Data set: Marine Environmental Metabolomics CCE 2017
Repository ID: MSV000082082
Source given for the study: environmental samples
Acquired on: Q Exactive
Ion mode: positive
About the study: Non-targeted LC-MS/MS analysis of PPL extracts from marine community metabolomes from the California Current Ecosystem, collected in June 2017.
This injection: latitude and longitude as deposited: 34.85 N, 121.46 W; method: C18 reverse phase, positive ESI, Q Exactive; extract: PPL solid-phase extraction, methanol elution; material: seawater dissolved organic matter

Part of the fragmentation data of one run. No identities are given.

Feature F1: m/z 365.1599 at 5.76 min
<mass>157.101 241.123 255.138 259.133 273.149 283.133 301.143 301.179 319.154 329.138 329.175 347.149 347.186 365.159</mass>
<y>0.23 0.27 0.28 0.21 0.32 0.26 0.59 0.22 0.37 0.35 0.22 0.62 0.29 1.00</y>

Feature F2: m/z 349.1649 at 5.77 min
<mass>157.102 197.132 229.123 243.138 257.117 257.154 267.138 271.133 285.148 303.159 313.143 331.118 331.154 349.165</mass>
<y>0.21 0.20 0.22 0.26 0.19 0.32 0.21 0.19 0.47 0.39 0.34 0.20 0.62 1.00</y>

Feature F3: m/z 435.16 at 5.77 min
<mass>177.092 311.128 325.143 353.138 353.176 371.144 371.189 381.170 389.156 399.134 399.184 417.153 417.199 435.158</mass>
<y>0.14 0.14 0.14 0.14 0.19 0.20 0.25 0.14 0.15 0.15 0.19 0.23 0.28 1.00</y>

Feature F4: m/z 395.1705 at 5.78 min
<mass>171.117 229.123 243.138 271.133 285.148 289.143 303.159 313.143 317.138 331.154 349.165 359.149 377.160 395.169</mass>
<y>0.28 0.30 0.39 0.32 0.48 0.32 0.38 0.63 0.31 0.86 0.40 0.75 0.81 1.00</y>

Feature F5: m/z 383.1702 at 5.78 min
<mass>107.086 217.123 255.137 259.133 273.149 283.133 301.143 305.139 319.155 329.138 337.166 347.150 365.161 383.166</mass>
<y>0.44 0.43 0.41 0.59 0.60 0.44 0.90 0.52 0.92 0.50 0.42 0.86 1.00 0.65</y>

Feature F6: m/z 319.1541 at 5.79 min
<mass>145.101 157.101 171.117 185.133 213.128 227.144 245.153 255.138 259.132 273.149 283.133 301.144 301.180 319.154</mass>
<y>0.16 0.16 0.17 0.15 0.21 0.15 0.13 0.28 0.14 0.36 0.17 0.40 0.19 1.00</y>

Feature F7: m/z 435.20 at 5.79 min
<mass>107.086 157.102 311.128 311.164 325.143 339.160 353.137 353.178 371.147 371.188 389.156 399.183 417.144 417.203</mass>
<y>0.54 0.68 0.59 0.58 0.59 0.55 0.67 0.75 0.72 0.95 0.68 0.81 1.00 0.93</y>

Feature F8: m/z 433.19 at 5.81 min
<mass>95.049 121.101 161.096 171.117 295.133 295.169 309.148 323.164 351.160 369.171 387.183 397.165 415.175 433.195</mass>
<y>0.12 0.13 0.12 0.12 0.13 0.12 0.14 0.14 0.19 0.25 0.23 0.13 0.29 1.00</y>

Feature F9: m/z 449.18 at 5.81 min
<mass>93.070 135.081 173.096 297.148 339.160 367.152 367.195 385.162 403.174 413.153 431.164 431.214 447.348 449.180</mass>
<y>0.16 0.15 0.16 0.16 0.20 0.25 0.16 0.34 0.19 0.26 0.37 0.16 0.21 1.00</y>

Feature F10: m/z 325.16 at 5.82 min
<mass>121.065 159.117 187.112 215.107 219.138 233.117 243.138 261.112 261.149 265.142 279.122 289.143 307.153 325.162</mass>
<y>0.08 0.06 0.06 0.06 0.06 0.06 0.06 0.07 0.10 0.06 0.07 0.10 0.13 1.00</y>

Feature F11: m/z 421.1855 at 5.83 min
<mass>107.086 255.138 297.148 311.164 315.159 329.175 339.160 357.131 357.170 375.140 375.184 385.166 403.179 421.187</mass>
<y>0.16 0.13 0.18 0.21 0.14 0.13 0.26 0.13 0.30 0.13 0.16 0.27 0.34 1.00</y>

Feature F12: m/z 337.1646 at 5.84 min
<mass>157.101 213.128 217.123 227.143 231.138 245.154 255.138 259.133 273.149 291.159 301.143 319.117 319.155 337.164</mass>
<y>0.25 0.23 0.27 0.30 0.29 0.31 0.28 0.30 0.54 0.42 0.46 0.26 0.70 1.00</y>

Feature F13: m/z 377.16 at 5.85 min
<mass>225.128 243.138 267.137 271.133 285.149 295.133 313.143 317.138 331.154 341.139 341.176 359.149 359.187 377.159</mass>
<y>0.12 0.14 0.14 0.14 0.18 0.13 0.28 0.13 0.29 0.19 0.14 0.42 0.20 1.00</y>

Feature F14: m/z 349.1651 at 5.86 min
<mass>157.101 183.117 229.122 243.138 257.154 267.138 271.133 285.149 289.144 303.123 303.159 313.143 331.154 349.165</mass>
<y>0.23 0.19 0.21 0.28 0.32 0.25 0.19 0.49 0.19 0.19 0.46 0.35 0.68 1.00</y>

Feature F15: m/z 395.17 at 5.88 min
<mass>173.097 243.138 257.154 267.138 271.133 285.149 303.159 313.143 331.154 349.166 359.149 359.187 377.159 395.169</mass>
<y>0.28 0.28 0.28 0.28 0.32 0.50 0.31 0.54 0.86 0.45 0.63 0.28 0.96 1.00</y>

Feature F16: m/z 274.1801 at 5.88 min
<mass>82.065 93.070 105.070 107.086 112.076 151.076 160.113 174.128 178.123 189.152 239.128 242.081 256.170 274.181</mass>
<y>0.04 0.02 0.03 0.04 0.31 0.02 0.07 0.02 0.07 0.02 0.02 0.02 0.02 1.00</y>

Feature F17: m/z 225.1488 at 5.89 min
<mass>85.029 107.086 109.065 121.101 123.117 125.096 139.112 141.091 149.096 151.076 165.091 167.107 207.138 225.149</mass>
<y>0.96 0.08 0.05 0.09 0.57 0.07 0.05 0.07 0.08 0.11 0.05 0.07 1.00 0.29</y>

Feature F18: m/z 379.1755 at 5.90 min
<mass>241.123 255.139 269.154 287.164 297.148 301.143 315.159 325.144 333.133 333.170 343.155 361.128 361.165 379.174</mass>
<y>0.23 0.30 0.44 0.31 0.42 0.29 0.67 0.24 0.24 0.43 0.45 0.27 0.74 1.00</y>

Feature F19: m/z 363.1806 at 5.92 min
<mass>199.112 243.139 257.154 271.133 271.170 281.154 299.128 299.164 317.139 317.176 327.160 345.134 345.171 363.181</mass>
<y>0.24 0.21 0.25 0.25 0.22 0.29 0.26 0.58 0.29 0.26 0.41 0.35 0.85 1.00</y>

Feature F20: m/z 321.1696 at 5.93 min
<mass>133.101 145.101 215.107 215.143 229.122 243.138 257.117 257.154 275.128 275.164 285.149 303.123 303.159 321.171</mass>
<y>0.22 0.22 0.23 0.23 0.24 0.22 0.21 0.37 0.26 0.31 0.30 0.30 0.65 1.00</y>

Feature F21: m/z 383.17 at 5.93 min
<mass>107.086 173.097 203.107 255.138 259.133 273.148 283.133 287.128 301.143 305.139 319.154 329.138 347.150 365.160</mass>
<y>0.40 0.39 0.37 0.43 0.48 0.49 0.41 0.37 0.73 0.54 1.00 0.39 0.88 0.85</y>

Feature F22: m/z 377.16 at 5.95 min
<mass>171.117 229.122 267.138 271.133 285.149 295.133 313.143 313.180 331.154 341.138 341.176 359.149 359.186 377.158</mass>
<y>0.12 0.13 0.13 0.14 0.18 0.13 0.29 0.16 0.26 0.17 0.18 0.35 0.25 1.00</y>

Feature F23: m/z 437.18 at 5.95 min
<mass>107.086 119.086 133.101 241.123 313.143 327.160 355.154 373.165 377.159 383.147 391.177 401.155 419.164 437.179</mass>
<y>0.19 0.22 0.21 0.18 0.23 0.26 0.30 0.30 0.18 0.18 0.26 0.23 0.37 1.00</y>

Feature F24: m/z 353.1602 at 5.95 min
<mass>187.112 215.107 229.122 243.138 261.149 271.133 275.128 289.143 307.154 317.139 317.175 335.149 335.185 353.159</mass>
<y>0.37 0.32 0.44 0.54 0.33 0.48 0.38 0.87 0.57 0.68 0.40 1.00 0.33 0.93</y>

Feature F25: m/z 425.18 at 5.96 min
<mass>109.065 161.096 171.116 215.107 255.139 301.144 315.158 343.155 347.149 361.165 379.178 389.156 407.171 425.178</mass>
<y>0.41 0.37 0.37 0.38 0.36 0.41 0.47 0.62 0.43 0.66 0.45 0.60 0.66 1.00</y>

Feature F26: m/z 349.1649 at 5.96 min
<mass>157.102 187.112 229.122 243.138 257.154 267.138 271.133 285.149 289.144 303.159 313.143 331.154 331.191 349.164</mass>
<y>0.18 0.15 0.16 0.19 0.28 0.14 0.15 0.39 0.16 0.35 0.25 0.50 0.16 1.00</y>

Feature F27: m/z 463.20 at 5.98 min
<mass>95.086 107.086 109.065 119.086 123.081 135.081 161.097 173.096 203.107 353.176 399.181 427.171 445.188 463.201</mass>
<y>0.18 0.19 0.19 0.18 0.18 0.18 0.18 0.19 0.17 0.22 0.22 0.27 0.32 1.00</y>

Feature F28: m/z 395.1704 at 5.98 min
<mass>203.107 229.123 243.138 271.133 285.149 289.144 313.143 331.154 335.149 341.139 349.166 359.150 377.159 395.168</mass>
<y>0.40 0.29 0.38 0.37 0.44 0.32 0.53 0.80 0.35 0.33 0.37 0.52 0.89 1.00</y>

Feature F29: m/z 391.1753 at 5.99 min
<mass>241.123 255.139 283.133 301.143 311.164 315.159 329.138 329.175 347.150 347.187 357.133 357.171 375.144 375.183</mass>
<y>0.46 0.52 0.55 0.60 0.61 0.45 0.72 0.91 0.63 0.45 0.49 0.75 1.00 0.90</y>

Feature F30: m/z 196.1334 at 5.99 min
<mass>113.964 122.096 150.091 164.071 178.123 196.133</mass>
<y>0.05 0.03 0.11 0.05 0.97 1.00</y>

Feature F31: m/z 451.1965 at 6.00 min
<mass>109.065 119.086 123.081 135.080 145.101 309.148 327.159 341.176 369.170 387.184 415.174 433.192 447.347 451.201</mass>
<y>0.26 0.26 0.20 0.25 0.25 0.19 0.22 0.24 0.31 0.24 0.30 0.47 0.21 1.00</y>

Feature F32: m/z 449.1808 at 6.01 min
<mass>107.086 109.065 119.086 145.101 159.080 237.126 297.147 339.158 367.151 385.163 413.150 413.205 431.162 449.177</mass>
<y>0.10 0.11 0.10 0.09 0.09 0.08 0.09 0.11 0.11 0.19 0.15 0.13 0.20 1.00</y>

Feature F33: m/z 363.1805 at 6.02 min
<mass>171.117 243.139 257.153 271.133 281.153 285.148 299.128 299.164 317.139 317.175 327.159 345.133 345.171 363.180</mass>
<y>0.16 0.19 0.19 0.21 0.17 0.19 0.19 0.40 0.21 0.24 0.30 0.30 0.53 1.00</y>

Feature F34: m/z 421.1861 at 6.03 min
<mass>107.086 123.081 269.154 297.148 311.164 329.176 339.160 343.155 357.170 375.183 385.163 385.211 403.176 421.186</mass>
<y>0.18 0.16 0.17 0.19 0.24 0.18 0.25 0.20 0.32 0.20 0.38 0.18 0.43 1.00</y>

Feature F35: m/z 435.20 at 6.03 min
<mass>123.081 133.101 297.148 325.148 325.177 353.175 371.148 371.187 389.154 389.204 399.183 417.154 417.201 435.205</mass>
<y>0.25 0.24 0.26 0.25 0.27 0.39 0.30 0.45 0.29 0.22 0.35 0.43 0.41 1.00</y>

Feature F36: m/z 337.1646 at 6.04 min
<mass>171.117 185.133 203.107 213.128 227.143 231.138 245.154 255.138 259.133 273.149 291.159 301.143 319.154 337.164</mass>
<y>0.22 0.24 0.22 0.22 0.26 0.35 0.37 0.32 0.26 0.56 0.47 0.43 0.73 1.00</y>

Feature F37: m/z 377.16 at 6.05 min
<mass>157.101 253.124 267.138 271.133 285.149 295.133 313.143 313.179 331.154 341.138 341.176 359.149 359.188 377.159</mass>
<y>0.13 0.12 0.15 0.15 0.17 0.12 0.27 0.13 0.23 0.15 0.18 0.36 0.19 1.00</y>

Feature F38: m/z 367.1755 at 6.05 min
<mass>107.086 119.086 229.122 243.139 257.154 285.148 289.143 303.159 321.171 331.154 344.116 349.128 349.166 367.174</mass>
<y>0.37 0.34 0.35 0.48 0.43 0.59 0.38 0.88 0.41 0.73 0.38 0.41 0.91 1.00</y>

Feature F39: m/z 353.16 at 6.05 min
<mass>119.086 187.112 229.123 243.138 247.132 261.148 271.133 275.128 289.143 307.153 317.138 317.175 335.149 353.157</mass>
<y>0.33 0.31 0.44 0.50 0.32 0.37 0.47 0.40 0.82 0.48 0.53 0.34 0.80 1.00</y>

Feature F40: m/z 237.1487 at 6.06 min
<mass>93.070 107.086 109.065 121.065 131.086 135.081 137.060 139.076 159.117 163.076 177.128 181.086 219.138 237.149</mass>
<y>0.04 0.04 0.04 0.05 0.04 0.06 0.05 0.03 0.25 0.08 0.10 0.15 0.10 1.00</y>

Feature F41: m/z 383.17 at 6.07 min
<mass>107.086 109.065 177.091 197.081 259.132 273.148 291.158 301.143 305.138 319.154 329.139 337.166 347.150 365.160</mass>
<y>0.45 0.51 0.44 0.44 0.59 0.53 0.46 0.82 0.55 1.00 0.45 0.47 0.88 0.90</y>

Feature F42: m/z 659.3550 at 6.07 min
<mass>95.050 107.085 176.107 177.115 206.118 234.113 585.354 623.245 659.357</mass>
<y>0.01 0.01 0.34 0.06 0.10 0.01 0.28 0.01 1.00</y>

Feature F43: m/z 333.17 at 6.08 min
<mass>107.086 119.086 171.117 227.143 241.123 241.159 255.137 269.154 287.129 287.164 297.149 315.122 315.159 333.170</mass>
<y>0.16 0.19 0.17 0.16 0.17 0.17 0.17 0.29 0.17 0.32 0.20 0.23 0.56 1.00</y>

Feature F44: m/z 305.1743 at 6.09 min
<mass>137.060 169.122 187.112 203.106 221.118 245.154 247.133 259.133 259.170 269.154 287.101 287.129 287.164 305.175</mass>
<y>0.14 0.09 0.11 0.11 0.15 0.11 0.20 0.10 0.10 0.10 0.09 0.10 0.27 1.00</y>

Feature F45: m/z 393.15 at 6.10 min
<mass>255.137 283.169 287.128 301.143 311.164 315.159 329.138 329.175 347.148 347.187 357.172 375.143 375.181 393.152</mass>
<y>0.19 0.20 0.18 0.21 0.27 0.19 0.32 0.33 0.29 0.18 0.32 0.32 0.40 1.00</y>

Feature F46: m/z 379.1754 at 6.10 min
<mass>241.123 255.138 269.154 273.149 287.128 287.164 297.148 301.143 315.159 333.170 343.155 361.127 361.165 379.175</mass>
<y>0.16 0.21 0.24 0.17 0.15 0.21 0.28 0.19 0.53 0.33 0.39 0.16 0.59 1.00</y>

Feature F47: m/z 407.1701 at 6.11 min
<mass>269.153 283.132 297.148 315.159 325.144 325.180 343.155 343.191 361.165 371.147 371.190 389.155 389.205 407.169</mass>
<y>0.16 0.15 0.18 0.16 0.21 0.18 0.37 0.19 0.29 0.21 0.25 0.39 0.25 1.00</y>

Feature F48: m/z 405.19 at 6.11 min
<mass>157.101 239.144 281.154 295.169 313.180 323.165 341.138 341.176 359.147 359.188 369.170 387.143 387.184 405.192</mass>
<y>0.15 0.15 0.14 0.19 0.15 0.18 0.18 0.36 0.20 0.18 0.28 0.23 0.41 1.00</y>

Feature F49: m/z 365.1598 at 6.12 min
<mass>171.117 241.123 245.154 255.138 259.133 273.149 301.143 301.179 319.154 329.138 329.175 347.149 347.186 365.159</mass>
<y>0.24 0.23 0.23 0.30 0.25 0.26 0.47 0.24 0.45 0.29 0.36 0.57 0.38 1.00</y>

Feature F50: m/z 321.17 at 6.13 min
<mass>145.101 187.112 215.143 229.123 229.159 243.138 257.154 261.149 275.128 275.164 285.149 303.122 303.159 321.169</mass>
<y>0.15 0.16 0.16 0.15 0.15 0.19 0.31 0.18 0.17 0.29 0.25 0.19 0.54 1.00</y>

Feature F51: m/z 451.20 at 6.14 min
<mass>93.070 107.086 114.091 121.101 133.101 145.134 149.097 173.096 253.122 369.171 387.179 415.174 433.186 451.198</mass>
<y>0.47 0.42 0.50 0.46 0.39 0.84 0.43 0.45 0.38 0.61 0.52 0.60 0.55 1.00</y>

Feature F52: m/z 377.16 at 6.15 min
<mass>129.055 145.102 225.128 257.154 271.134 285.149 313.143 313.180 331.155 341.139 341.176 359.149 359.188 377.159</mass>
<y>0.12 0.11 0.11 0.12 0.15 0.15 0.29 0.16 0.25 0.16 0.13 0.36 0.18 1.00</y>

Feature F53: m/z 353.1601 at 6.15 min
<mass>173.097 229.122 243.138 247.133 261.149 271.133 275.128 289.144 307.154 317.139 317.175 335.149 335.186 353.158</mass>
<y>0.37 0.41 0.51 0.39 0.38 0.55 0.36 0.78 0.55 0.78 0.46 1.00 0.47 0.88</y>

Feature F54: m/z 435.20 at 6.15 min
<mass>95.049 107.086 109.065 157.102 173.097 297.148 325.143 325.180 353.176 371.145 371.188 399.182 417.151 417.198</mass>
<y>0.46 0.47 0.45 0.43 0.43 0.44 0.43 0.48 0.61 0.42 0.78 0.63 0.51 1.00</y>

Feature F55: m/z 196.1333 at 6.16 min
<mass>113.964 131.975 150.091 150.128 178.123 196.134</mass>
<y>0.05 0.04 0.11 0.03 1.00 0.86</y>

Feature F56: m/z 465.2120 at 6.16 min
<mass>93.070 105.070 107.086 109.065 119.086 135.081 145.101 165.091 383.189 401.153 429.194 447.162 447.214 447.346</mass>
<y>0.64 0.64 0.63 0.70 0.65 0.68 0.58 0.59 0.69 0.96 0.66 0.76 1.00 0.58</y>

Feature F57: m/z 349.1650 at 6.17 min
<mass>159.117 171.117 229.122 243.138 257.154 271.133 285.148 289.144 303.159 313.143 313.180 331.154 331.191 349.164</mass>
<y>0.18 0.19 0.17 0.26 0.28 0.17 0.44 0.18 0.47 0.29 0.18 0.65 0.18 1.00</y>

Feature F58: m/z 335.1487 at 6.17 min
<mass>157.101 159.117 229.123 243.138 271.133 271.169 277.141 289.144 289.179 299.164 303.898 317.139 317.175 335.148</mass>
<y>0.16 0.16 0.20 0.28 0.31 0.23 0.21 0.41 0.17 0.18 0.28 0.38 0.30 1.00</y>

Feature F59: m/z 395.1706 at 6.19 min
<mass>119.085 187.112 229.122 257.154 271.133 285.149 313.144 331.154 349.166 359.150 359.187 377.160 377.206 395.166</mass>
<y>0.34 0.29 0.32 0.29 0.39 0.46 0.60 0.79 0.48 0.61 0.35 0.88 0.34 1.00</y>

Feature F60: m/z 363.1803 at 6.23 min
<mass>157.101 171.117 243.139 257.153 271.138 271.168 281.154 299.128 299.164 317.175 327.159 345.133 345.171 363.180</mass>
<y>0.19 0.20 0.19 0.24 0.18 0.25 0.21 0.21 0.43 0.33 0.34 0.24 0.59 1.00</y>

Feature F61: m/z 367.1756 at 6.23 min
<mass>109.065 119.086 145.102 229.122 243.139 257.153 275.164 285.149 289.144 303.159 321.170 331.154 349.166 367.175</mass>
<y>0.38 0.40 0.40 0.40 0.46 0.52 0.38 0.68 0.43 0.80 0.51 0.75 1.00 0.80</y>

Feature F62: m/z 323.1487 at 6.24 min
<mass>119.086 171.117 173.133 199.112 217.123 231.138 235.133 259.133 259.169 277.143 287.164 305.138 305.174 323.148</mass>
<y>0.35 0.39 0.38 0.35 0.44 0.50 0.46 0.67 0.45 0.55 0.40 0.74 0.72 1.00</y>

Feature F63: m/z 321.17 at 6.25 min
<mass>145.101 173.096 187.112 215.143 229.123 229.159 243.138 257.154 275.129 275.164 285.148 303.122 303.159 321.169</mass>
<y>0.24 0.22 0.21 0.26 0.21 0.23 0.23 0.43 0.22 0.37 0.34 0.24 0.69 1.00</y>

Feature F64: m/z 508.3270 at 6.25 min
<mass>110.097 120.081 122.097 135.104 136.112 160.112 162.128 246.186 262.217 290.212 410.306 434.327 472.307 490.317</mass>
<y>0.93 0.10 0.10 0.11 0.40 0.09 0.19 0.38 0.15 0.28 0.19 0.18 0.25 1.00</y>

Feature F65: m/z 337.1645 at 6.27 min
<mass>159.117 171.117 185.133 213.127 217.123 231.138 245.154 255.138 259.133 273.149 291.159 301.143 319.154 337.165</mass>
<y>0.25 0.24 0.25 0.24 0.26 0.32 0.43 0.31 0.27 0.67 0.45 0.45 0.74 1.00</y>

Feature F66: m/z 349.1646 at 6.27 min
<mass>157.102 171.118 197.133 239.143 243.138 257.154 271.133 285.149 303.159 313.143 313.180 331.154 331.191 349.164</mass>
<y>0.16 0.16 0.18 0.18 0.23 0.27 0.21 0.48 0.40 0.25 0.17 0.50 0.22 1.00</y>

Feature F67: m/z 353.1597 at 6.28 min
<mass>187.112 229.123 243.139 247.133 261.149 271.133 275.128 289.144 307.153 317.139 317.175 335.149 335.185 353.159</mass>
<y>0.40 0.44 0.53 0.44 0.37 0.52 0.41 0.93 0.75 0.62 0.45 0.98 0.43 1.00</y>

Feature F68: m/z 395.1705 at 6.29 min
<mass>107.086 157.102 243.138 271.133 285.148 303.159 313.143 317.139 331.154 349.165 359.149 359.186 377.156 395.168</mass>
<y>0.31 0.28 0.34 0.34 0.38 0.36 0.41 0.28 0.70 0.37 0.48 0.26 0.58 1.00</y>

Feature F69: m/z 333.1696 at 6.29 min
<mass>157.102 159.117 171.117 199.112 213.128 227.143 241.159 269.118 269.154 287.164 297.149 315.121 315.159 333.170</mass>
<y>0.15 0.13 0.14 0.13 0.13 0.14 0.15 0.13 0.29 0.30 0.21 0.20 0.62 1.00</y>

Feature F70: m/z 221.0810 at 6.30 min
<mass>119.086 133.065 147.081 151.076 161.096 162.068 175.076 175.112 179.071 193.086 221.081</mass>
<y>0.04 0.03 0.05 0.08 0.03 0.04 0.10 0.04 1.00 0.08 0.31</y>

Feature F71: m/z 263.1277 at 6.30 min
<mass>83.049 105.070 121.065 133.065 135.081 151.076 171.117 175.112 189.128 193.122 199.112 217.123 235.133 263.127</mass>
<y>0.16 0.27 0.28 0.18 0.29 0.73 0.12 0.20 0.32 0.17 0.15 1.00 0.32 0.33</y>

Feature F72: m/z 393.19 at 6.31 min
<mass>157.101 241.123 269.153 283.169 301.143 311.164 329.137 329.175 347.148 347.187 357.171 375.143 375.181 393.191</mass>
<y>0.24 0.24 0.26 0.27 0.29 0.30 0.39 0.40 0.33 0.33 0.45 0.51 0.61 1.00</y>

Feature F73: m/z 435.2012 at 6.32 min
<mass>107.085 109.065 123.081 133.101 135.081 145.102 171.117 187.112 325.180 353.176 371.189 399.182 417.151 417.198</mass>
<y>0.47 0.44 0.42 0.42 0.47 0.43 0.42 0.50 0.54 0.73 0.75 0.82 0.50 1.00</y>

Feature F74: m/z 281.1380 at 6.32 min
<mass>133.101 135.080 151.076 175.112 189.127 193.122 203.107 217.123 221.117 235.133 245.118 263.128 263.163 281.138</mass>
<y>0.15 0.16 0.27 0.21 0.22 0.15 0.20 0.69 0.18 0.45 0.16 0.46 0.17 1.00</y>

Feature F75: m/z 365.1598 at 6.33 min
<mass>199.112 241.122 255.139 273.149 283.169 301.143 301.180 319.155 319.191 329.138 329.175 347.149 347.187 365.158</mass>
<y>0.22 0.27 0.26 0.26 0.26 0.48 0.35 0.38 0.24 0.36 0.39 0.45 0.48 1.00</y>

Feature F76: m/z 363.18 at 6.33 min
<mass>119.086 257.155 271.135 271.169 281.153 285.149 299.164 303.159 317.138 317.175 327.159 345.133 345.170 363.180</mass>
<y>0.14 0.19 0.14 0.16 0.17 0.15 0.40 0.15 0.16 0.28 0.30 0.17 0.48 1.00</y>

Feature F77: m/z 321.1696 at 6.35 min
<mass>107.086 157.101 187.112 201.128 215.143 243.138 257.153 261.148 275.128 275.164 285.148 303.123 303.159 321.169</mass>
<y>0.19 0.18 0.18 0.17 0.18 0.21 0.36 0.36 0.19 0.34 0.30 0.25 0.76 1.00</y>

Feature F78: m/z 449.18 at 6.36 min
<mass>107.086 109.064 119.085 135.080 159.080 367.194 385.158 385.200 403.172 413.149 413.196 431.160 447.342 449.174</mass>
<y>0.12 0.10 0.10 0.12 0.10 0.14 0.14 0.11 0.10 0.12 0.12 0.26 0.11 1.00</y>

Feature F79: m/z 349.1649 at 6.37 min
<mass>157.101 239.143 243.138 257.154 267.138 271.133 285.149 285.184 303.159 313.143 313.180 331.154 331.191 349.164</mass>
<y>0.17 0.17 0.29 0.30 0.18 0.17 0.51 0.17 0.43 0.28 0.19 0.68 0.21 1.00</y>

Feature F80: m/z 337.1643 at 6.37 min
<mass>155.107 157.101 159.117 217.123 231.138 245.154 255.138 259.133 273.149 291.122 291.159 301.143 319.154 337.163</mass>
<y>0.31 0.28 0.26 0.28 0.38 0.35 0.30 0.28 0.64 0.27 0.39 0.47 0.77 1.00</y>

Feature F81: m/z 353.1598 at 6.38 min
<mass>229.123 243.138 247.132 261.149 271.133 275.128 289.143 291.157 307.154 317.139 317.175 335.148 335.186 353.157</mass>
<y>0.48 0.49 0.33 0.38 0.51 0.33 0.80 0.42 0.43 0.57 0.42 0.76 0.44 1.00</y>

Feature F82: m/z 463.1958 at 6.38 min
<mass>83.049 95.049 95.086 105.070 107.086 151.076 161.096 173.096 399.180 417.192 427.176 445.180 447.348 463.197</mass>
<y>0.15 0.15 0.17 0.17 0.18 0.14 0.15 0.15 0.16 0.16 0.18 0.21 0.16 1.00</y>

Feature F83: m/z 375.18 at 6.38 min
<mass>107.086 119.086 145.102 269.155 283.168 297.148 311.164 315.158 329.139 329.175 339.159 357.133 357.170 375.180</mass>
<y>0.12 0.13 0.12 0.16 0.12 0.11 0.22 0.12 0.12 0.22 0.20 0.13 0.41 1.00</y>

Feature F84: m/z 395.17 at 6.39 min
<mass>229.123 243.139 271.133 285.149 299.127 303.160 313.143 331.154 331.191 349.166 359.148 359.187 377.156 395.167</mass>
<y>0.29 0.36 0.29 0.38 0.29 0.31 0.54 0.63 0.32 0.36 0.43 0.34 0.67 1.00</y>

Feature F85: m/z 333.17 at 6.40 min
<mass>145.101 157.101 171.117 227.143 241.159 255.139 269.154 273.149 287.128 287.165 297.148 315.123 315.159 333.170</mass>
<y>0.14 0.14 0.15 0.15 0.14 0.13 0.26 0.15 0.14 0.31 0.18 0.13 0.42 1.00</y>

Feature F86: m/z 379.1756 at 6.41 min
<mass>145.102 227.143 241.123 255.139 269.153 273.148 287.165 297.148 301.144 315.159 333.170 343.155 361.165 379.174</mass>
<y>0.17 0.18 0.17 0.20 0.35 0.22 0.22 0.31 0.21 0.55 0.38 0.46 0.66 1.00</y>

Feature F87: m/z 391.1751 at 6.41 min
<mass>119.085 149.024 267.139 281.154 285.149 299.164 309.148 313.143 327.159 345.171 355.155 373.165 373.210 391.174</mass>
<y>0.11 0.90 0.10 0.13 0.10 0.14 0.12 0.11 0.24 0.20 0.15 0.29 0.13 1.00</y>

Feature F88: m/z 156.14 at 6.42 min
<mass>97.101 114.128 156.139</mass>
<y>0.36 1.00 0.37</y>

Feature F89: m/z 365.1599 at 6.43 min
<mass>171.117 241.123 255.138 273.149 283.133 283.169 301.143 301.180 319.154 329.138 329.175 347.150 347.187 365.157</mass>
<y>0.30 0.33 0.33 0.38 0.36 0.38 0.68 0.47 0.49 0.40 0.56 0.69 0.54 1.00</y>

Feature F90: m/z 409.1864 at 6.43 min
<mass>95.086 119.086 149.096 171.117 285.148 299.163 313.142 327.159 331.153 345.170 363.182 373.163 391.176 409.182</mass>
<y>0.39 0.37 0.37 0.40 0.44 0.50 0.41 0.53 0.39 0.74 0.41 0.67 1.00 0.73</y>

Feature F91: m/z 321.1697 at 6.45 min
<mass>107.086 145.101 157.101 159.117 171.117 215.143 243.138 257.154 261.148 275.164 285.148 303.123 303.159 321.169</mass>
<y>0.16 0.19 0.17 0.17 0.16 0.19 0.20 0.37 0.25 0.40 0.29 0.19 0.67 1.00</y>
